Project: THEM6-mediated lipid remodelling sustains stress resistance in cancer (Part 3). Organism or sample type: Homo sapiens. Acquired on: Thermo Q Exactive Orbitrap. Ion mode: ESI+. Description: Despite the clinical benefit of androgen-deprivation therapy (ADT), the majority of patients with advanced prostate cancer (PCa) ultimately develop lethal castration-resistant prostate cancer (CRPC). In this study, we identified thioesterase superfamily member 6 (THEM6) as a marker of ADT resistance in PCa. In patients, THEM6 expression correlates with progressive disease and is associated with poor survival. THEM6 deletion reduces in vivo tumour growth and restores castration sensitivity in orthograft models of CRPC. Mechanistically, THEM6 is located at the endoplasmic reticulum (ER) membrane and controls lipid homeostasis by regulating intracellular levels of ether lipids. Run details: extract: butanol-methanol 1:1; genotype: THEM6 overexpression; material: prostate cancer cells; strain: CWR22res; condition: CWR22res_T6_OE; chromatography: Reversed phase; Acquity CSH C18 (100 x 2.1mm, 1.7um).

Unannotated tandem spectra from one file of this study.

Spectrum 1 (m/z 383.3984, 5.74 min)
[51.710, 60%]; [56.201, 81%]; [60.409, 67%]; [66.409, 75%]; [110.511, 69%]
[270.919, 77%]; [271.348, 88%]; [278.565, 95%]; [348.572, 100%]

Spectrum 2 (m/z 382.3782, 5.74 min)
[94.870, 49%]; [105.960, 46%]; [230.113, 56%]; [284.886, 100%]

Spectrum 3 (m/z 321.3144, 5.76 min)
[73.057, 57%]; [84.866, 60%]; [118.010, 54%]; [145.088, 61%]; [255.039, 67%]
[277.081, 63%]; [294.938, 73%]; [321.312, 100%]

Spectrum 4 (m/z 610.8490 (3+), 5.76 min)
[144.227, 8%]; [213.669, 9%]; [218.942, 100%]; [384.835, 13%]; [390.382, 14%]
[651.731, 14%]; [807.530, 15%]

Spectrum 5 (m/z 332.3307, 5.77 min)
[59.020, 7%]; [82.036, 7%]; [149.059, 37%]; [214.977, 8%]; [259.190, 11%]
[268.285, 8%]; [320.979, 7%]; [332.329, 100%]

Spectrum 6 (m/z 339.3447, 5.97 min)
[55.947, 9%]; [142.948, 100%]; [202.073, 13%]; [247.019, 16%]; [279.203, 11%]
[322.317, 17%]; [339.343, 48%]

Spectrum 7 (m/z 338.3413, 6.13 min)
[78.082, 5%]; [126.841, 6%]; [128.032, 6%]; [142.947, 100%]; [177.124, 7%]
[191.912, 7%]; [299.887, 7%]; [338.340, 40%]

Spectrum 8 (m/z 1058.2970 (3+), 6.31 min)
[487.918, 64%]; [634.760, 58%]; [727.666, 72%]; [982.609, 68%]; [1135.330, 69%]
[1308.894, 78%]; [1381.200, 87%]; [1964.093, 100%]; [1971.189, 88%]; [2183.700, 77%]

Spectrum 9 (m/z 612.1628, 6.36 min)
[73.047, 47%]; [91.057, 40%]; [167.055, 47%]; [175.097, 38%]; [223.061, 45%]
[299.060, 100%]; [355.066, 98%]; [360.681, 38%]; [383.918, 41%]; [474.999, 43%]

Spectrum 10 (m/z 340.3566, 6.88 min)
[58.998, 9%]; [70.426, 11%]; [70.482, 11%]; [131.537, 11%]; [140.788, 12%]
[149.739, 12%]; [172.966, 14%]; [247.690, 14%]; [340.356, 100%]

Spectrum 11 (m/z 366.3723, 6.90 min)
[108.139, 19%]; [135.116, 20%]; [191.889, 22%]; [218.010, 18%]; [349.346, 24%]
[350.925, 22%]; [366.368, 100%]

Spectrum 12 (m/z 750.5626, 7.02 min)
[56.248, 5%]; [59.483, 4%]; [61.537, 5%]; [91.295, 7%]; [135.703, 5%]
[184.073, 100%]; [283.263, 6%]
